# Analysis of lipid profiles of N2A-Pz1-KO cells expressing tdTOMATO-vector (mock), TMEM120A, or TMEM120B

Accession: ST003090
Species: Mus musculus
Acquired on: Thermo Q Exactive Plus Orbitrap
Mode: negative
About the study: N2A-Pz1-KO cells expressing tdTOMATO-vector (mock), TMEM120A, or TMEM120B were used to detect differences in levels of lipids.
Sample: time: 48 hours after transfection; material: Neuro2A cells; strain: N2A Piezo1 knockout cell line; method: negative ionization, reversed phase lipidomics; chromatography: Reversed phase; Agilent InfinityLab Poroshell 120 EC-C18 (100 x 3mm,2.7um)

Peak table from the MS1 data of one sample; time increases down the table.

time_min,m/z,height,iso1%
12.62,397.332,3.9e5,32
12.62,226.058,2.1e5,-
12.62,611.409,2.1e5,-
12.62,712.470,2.1e5,41
12.62,722.498,1.8e5,53
12.62,417.299,1.5e5,-
12.62,1205.753,1.5e5,65
12.62,379.283,1.2e5,-
12.62,727.454,1.1e5,-
12.62,859.707,7.6e4,-
12.62,1043.773,6.9e4,-
12.64,847.537,5.0e5,-
12.64,739.489,2.3e5,-
12.64,867.542,2.0e5,57
12.64,796.573,1.9e5,61
12.64,360.261,1.3e5,-
12.64,1452.039,1.0e5,-
12.64,945.514,8.5e4,-
12.64,785.636,7.4e4,-
12.64,255.240,5.8e4,-
12.65,911.554,5.4e5,43
12.65,871.537,4.5e5,52
12.65,692.489,3.2e5,-
12.65,819.541,2.4e5,56
12.65,937.542,2.1e5,54
12.65,285.036,1.7e5,-
12.65,831.498,1.2e5,-
12.65,640.625,1.1e5,-
12.65,936.556,9.6e4,-
12.65,1019.546,9.1e4,-
12.65,690.436,6.7e4,-
12.67,746.507,1.8e5,-
12.67,636.388,1.1e5,-
12.67,925.545,9.4e4,-
12.67,265.048,9.3e4,-
12.67,1226.748,9.1e4,-
12.67,853.525,7.5e4,-
12.68,227.054,4.0e5,-
12.68,941.542,3.3e5,55
12.68,565.407,2.0e5,-
12.68,718.504,1.7e5,47
12.68,784.633,1.2e5,-
12.68,923.575,9.7e4,-
12.68,277.145,7.6e4,-
12.69,841.573,4.3e5,42
12.69,893.558,1.8e5,-
12.69,958.522,1.1e5,108
12.69,229.970,8.7e4,-
12.69,646.407,6.9e4,-
12.71,857.546,1.8e5,-
12.71,693.492,1.3e5,-
12.71,927.541,1.0e5,-
12.71,979.557,7.4e4,-
12.71,1023.543,6.1e4,-
12.71,804.542,5.8e4,-
12.72,564.404,5.4e5,-
12.72,323.295,4.7e5,28
12.72,897.553,3.5e5,58
12.72,830.497,1.1e5,-
12.72,803.508,1.0e5,-
12.72,821.583,9.9e4,-
12.72,881.556,9.4e4,-
12.72,1000.547,9.1e4,-
12.72,745.551,7.4e4,-
12.72,762.577,7.3e4,-
12.74,671.465,3.2e5,47
12.74,951.563,2.1e5,53
12.74,792.521,1.7e5,-
12.74,794.558,1.5e5,-
12.74,750.541,1.2e5,-
12.74,695.467,1.1e5,-
12.74,781.562,7.3e4,-
12.74,802.560,7.1e4,-
12.75,1123.714,2.4e5,59
12.75,847.555,1.8e5,58
12.75,772.522,1.5e5,-
12.75,744.520,1.0e5,-
12.75,623.918,5.9e4,-
12.75,228.058,5.8e4,-
12.75,288.995,5.6e4,-
12.76,407.296,4.2e5,-
12.76,1025.559,3.9e5,66
12.76,808.573,2.3e5,-
12.76,937.567,2.0e5,-
12.76,605.455,1.7e5,-
12.76,1063.692,1.4e5,46
12.76,986.783,1.3e5,65
12.76,999.543,1.3e5,-
12.76,1326.280,9.2e4,-
12.76,788.977,8.1e4,-
12.76,705.509,7.5e4,-
12.76,593.122,7.5e4,-
12.76,1193.753,7.3e4,-
12.76,882.559,7.1e4,-
12.76,283.417,6.9e4,-
12.76,255.226,6.6e4,-
12.76,512.985,6.0e4,-
12.78,861.510,2.8e5,-
12.78,501.358,2.4e5,-
12.78,317.250,2.4e5,-
12.78,738.486,2.1e5,-
12.78,822.588,1.8e5,-
12.78,926.537,1.8e5,-
12.78,1611.074,1.5e5,-
12.78,946.566,1.5e5,-
12.78,920.514,1.1e5,-
12.78,894.561,1.0e5,-
12.78,1107.563,8.7e4,-
12.78,946.532,7.8e4,-
12.78,1539.048,6.9e4,133
12.79,864.502,2.9e5,56
12.79,1565.062,1.7e5,81
12.79,911.527,1.6e5,57
12.79,502.362,1.3e5,-
12.79,668.516,9.7e4,-
12.79,1465.034,9.3e4,-
12.79,830.574,8.7e4,-
12.79,1193.718,6.9e4,-
12.81,1623.064,1.6e5,-
12.81,859.608,1.4e5,-
12.81,565.348,1.4e5,-
12.81,1005.572,1.1e5,-
12.81,606.458,8.8e4,-
12.81,215.391,6.7e4,-
12.82,522.322,1.7e5,-
12.82,1610.070,1.6e5,-
12.82,1646.059,6.8e4,-
12.83,1634.067,2.0e5,86
12.83,721.483,1.9e5,-
12.83,991.557,1.6e5,53
12.83,823.536,1.4e5,-
12.83,408.299,1.2e5,-
12.83,809.577,1.2e5,-
12.83,1323.306,1.1e5,-
12.83,810.649,8.7e4,-
12.83,842.521,8.5e4,-
12.83,290.969,8.1e4,-
12.83,745.522,6.3e4,-
12.85,787.552,5.2e5,-
12.85,795.541,1.8e5,-
12.85,1589.061,1.8e5,113
12.85,569.453,1.6e5,-
12.85,861.519,1.5e5,-
12.85,1723.095,1.3e5,104
12.85,1624.068,1.3e5,-
12.85,622.373,1.2e5,-
12.85,1661.096,1.1e5,91
12.85,1464.031,1.1e5,-
12.85,1006.575,9.8e4,-
12.85,1027.565,8.7e4,-
12.85,346.177,8.7e4,-
12.85,211.098,8.5e4,-
12.85,439.379,7.4e4,-
12.86,834.305,5.5e5,34
12.86,1049.558,5.1e5,57
12.86,1748.104,3.8e5,100
12.86,1647.073,2.5e5,79
12.86,566.479,2.4e5,48
12.86,521.354,1.5e5,-
12.86,293.179,1.3e5,-
12.86,1770.085,1.3e5,104
12.86,820.573,1.1e5,-
12.86,221.391,1.1e5,-
12.86,938.571,1.0e5,-
12.86,1632.051,9.6e4,66
12.86,944.517,9.4e4,-
12.86,756.566,7.5e4,-
12.88,564.344,3.6e5,-
12.88,929.559,1.3e5,77
12.88,1794.084,1.3e5,79
12.88,1131.562,1.1e5,-
12.88,650.404,9.8e4,-
12.88,471.263,9.6e4,-
12.88,349.311,9.2e4,-
12.88,1133.699,8.8e4,-
12.88,983.531,8.0e4,-
12.88,1235.748,7.7e4,-
12.88,221.642,5.7e4,-
12.89,734.932,4.8e5,75
12.89,1772.102,4.2e5,90
12.89,970.531,1.7e5,-
12.89,825.568,1.4e5,-
12.89,352.330,1.3e5,-
12.89,1029.571,1.3e5,-
12.89,822.533,1.3e5,-
12.89,591.478,1.2e5,-
12.89,846.542,1.2e5,-
12.89,1747.091,8.7e4,-
12.90,361.311,1.9e5,-
12.90,1750.113,1.8e5,67
12.90,1660.092,1.6e5,-
12.90,943.513,1.4e5,-
12.90,791.522,1.3e5,-
12.90,814.553,1.3e5,-
12.90,1649.083,1.3e5,-
12.90,852.564,1.1e5,-
12.90,837.281,9.5e4,-
12.90,467.303,8.1e4,-
12.90,884.714,7.1e4,-
12.92,845.558,2.4e5,-
12.92,938.516,2.0e5,64
12.92,1673.086,1.5e5,101
12.92,773.519,1.3e5,-
12.92,371.317,1.3e5,-
12.92,905.559,1.3e5,-
12.92,445.369,1.3e5,-
12.92,935.568,1.2e5,-
12.92,255.160,9.7e4,-
12.92,239.060,9.6e4,-
12.92,267.144,9.2e4,-
12.92,788.977,8.3e4,-
12.93,566.443,6.0e5,-
12.93,351.327,4.7e5,-
12.93,567.446,4.0e5,-
12.93,722.535,4.0e5,45
12.93,372.316,2.7e5,-
12.93,595.567,2.3e5,-
12.93,1135.712,2.1e5,87
12.93,886.521,1.6e5,-
12.93,731.524,1.5e5,58
12.93,1721.084,1.5e5,106
12.93,823.563,1.4e5,-
12.93,1697.086,1.4e5,115
12.93,257.240,1.3e5,-
12.93,994.576,1.2e5,-
12.93,919.510,1.2e5,-
12.93,1671.067,1.1e5,78
12.93,1413.861,1.1e5,-
12.93,1663.110,9.6e4,-
12.93,955.556,8.6e4,-
12.93,1030.576,8.5e4,-
12.93,946.532,8.3e4,-
12.95,797.536,4.7e5,51
12.95,660.461,1.9e5,50
12.95,756.639,1.8e5,-
12.95,824.567,1.5e5,-
12.95,1615.074,1.5e5,101
12.95,1775.117,1.4e5,-
12.95,313.078,1.1e5,-
12.95,628.460,1.0e5,-
12.95,1289.772,9.8e4,74
12.95,232.975,9.1e4,-
12.95,439.416,8.7e4,-
12.95,1650.092,8.1e4,-
12.95,271.228,8.1e4,-
12.95,736.437,7.8e4,-
12.95,204.940,7.4e4,-
12.95,369.337,7.0e4,-
12.95,650.440,5.9e4,-
12.96,499.400,3.2e5,47
12.96,920.633,3.0e5,51
12.96,627.568,2.0e5,-
12.96,708.528,1.9e5,-
12.96,794.536,1.4e5,-
12.96,459.367,1.4e5,-
12.96,624.602,1.3e5,-
12.96,433.332,9.8e4,-
12.96,298.156,8.9e4,-
12.96,884.576,8.7e4,-
12.96,1219.837,8.0e4,-
12.97,848.549,4.4e5,-
12.97,824.547,3.8e5,-
12.97,993.573,2.3e5,-
12.97,475.302,1.6e5,-
12.97,623.599,1.4e5,-
12.97,848.607,8.4e4,-
12.99,416.324,5.5e5,-
12.99,822.560,5.4e5,-
12.99,870.552,3.5e5,-
12.99,857.556,2.6e5,48
12.99,736.478,2.4e5,48
12.99,407.283,2.4e5,-
12.99,734.478,1.9e5,-
12.99,890.517,1.4e5,76
12.99,631.471,1.3e5,-
12.99,697.483,1.1e5,-
12.99,311.283,1.0e5,-
12.99,551.540,8.9e4,-
12.99,773.584,8.6e4,-
12.99,1776.125,8.3e4,-
12.99,939.557,6.1e4,-
13.00,707.524,4.9e5,-
13.00,686.478,4.4e5,-
13.00,692.452,3.1e5,45
13.00,473.383,2.6e5,-
13.00,747.942,2.2e5,67
13.00,959.529,2.1e5,111
13.00,900.572,1.8e5,-
13.00,807.561,1.8e5,-
13.00,421.299,1.6e5,-
13.00,770.536,1.5e5,-
13.00,283.273,1.4e5,-
13.00,461.342,1.2e5,-
13.00,914.516,8.9e4,-
13.00,850.585,8.8e4,-
13.01,839.563,3.8e5,-
13.01,1436.867,3.4e5,73
13.01,710.477,2.6e5,70
13.01,1462.881,1.4e5,-
13.01,580.539,1.2e5,-
13.01,796.513,1.2e5,-
13.01,729.470,1.1e5,-
13.01,471.367,9.9e4,-
13.01,1119.718,8.4e4,-
13.01,941.539,8.2e4,-
13.03,471.442,2.3e5,38
13.03,409.311,2.2e5,-
13.03,948.583,1.8e5,60
13.03,621.402,1.7e5,-
13.03,883.571,1.4e5,-
13.03,449.361,7.7e4,-
13.03,478.318,6.7e4,-
13.04,687.535,3.3e5,-
13.04,399.329,2.6e5,-
13.04,1588.113,1.9e5,126
13.04,1013.866,1.7e5,78
13.04,442.339,1.5e5,-
13.04,760.950,1.4e5,78
13.04,920.565,1.2e5,-
13.04,220.027,1.2e5,-
13.04,717.489,1.0e5,-
13.04,288.995,9.0e4,-
13.04,470.371,6.3e4,-
13.06,775.536,4.5e5,-
13.06,1464.151,3.3e5,91
13.06,687.546,2.1e5,-
13.06,825.550,1.8e5,-
13.06,755.487,1.6e5,51
13.06,1537.095,1.6e5,63
13.06,733.540,1.6e5,-
13.06,1463.885,1.4e5,-
13.06,1489.099,1.2e5,85
13.06,433.299,1.1e5,-
13.06,1564.114,1.0e5,-
13.06,940.533,1.0e5,-
13.06,837.281,9.3e4,-
13.07,895.573,3.6e5,58
13.07,899.568,3.6e5,-
13.07,925.590,3.4e5,52
13.07,419.314,2.5e5,-
13.07,760.496,2.4e5,48
13.07,665.423,2.2e5,-
13.07,1233.787,2.0e5,71
13.07,687.481,1.9e5,-
13.07,985.835,1.8e5,55
13.07,409.369,1.3e5,-
13.07,829.570,1.3e5,-
13.07,819.541,1.3e5,-
13.07,905.603,1.2e5,-
13.07,718.467,1.1e5,-
13.07,1547.154,8.7e4,-
13.07,410.314,8.6e4,-
13.08,748.553,4.0e5,-
13.08,806.557,3.8e5,-
13.08,443.336,2.4e5,-
13.08,579.536,2.3e5,-
13.08,812.664,1.9e5,42
13.08,1591.077,1.8e5,53
13.08,429.376,1.6e5,-
13.08,384.356,1.3e5,-
13.08,868.632,1.2e5,-
13.08,1516.116,1.1e5,-
13.08,221.023,1.0e5,-
13.08,1039.882,7.8e4,-
13.08,398.332,6.5e4,-
13.08,619.567,6.0e4,-
13.10,708.447,3.6e5,45
13.10,549.525,2.7e5,53
13.10,1591.131,2.4e5,60
13.10,668.656,1.9e5,-
13.10,849.527,6.2e4,-
13.11,664.419,5.5e5,-
13.11,877.575,3.0e5,34
13.11,1566.129,2.3e5,83
13.11,411.348,2.3e5,-
13.11,688.539,2.0e5,-
13.11,1540.059,1.6e5,49
13.11,690.509,1.6e5,-
13.11,801.551,1.4e5,-
13.11,1552.077,1.1e5,-
13.11,1259.802,1.0e5,-
13.11,749.574,8.7e4,-
13.11,1492.062,6.6e4,-
13.13,740.501,5.0e5,46
13.13,768.525,2.4e5,-
13.13,749.556,1.8e5,-
13.13,1313.796,1.4e5,83
13.13,937.583,1.2e5,-
13.13,743.503,1.2e5,-
13.13,1752.135,1.1e5,117
13.13,262.038,1.0e5,-
13.13,957.572,8.4e4,-
13.14,1470.078,5.3e5,94
13.14,383.353,4.7e5,-
13.14,1593.092,4.2e5,95
13.14,1569.093,3.7e5,104
13.14,928.552,3.1e5,-
13.14,851.566,1.7e5,-
13.14,953.578,1.7e5,-
13.14,988.798,1.5e5,59
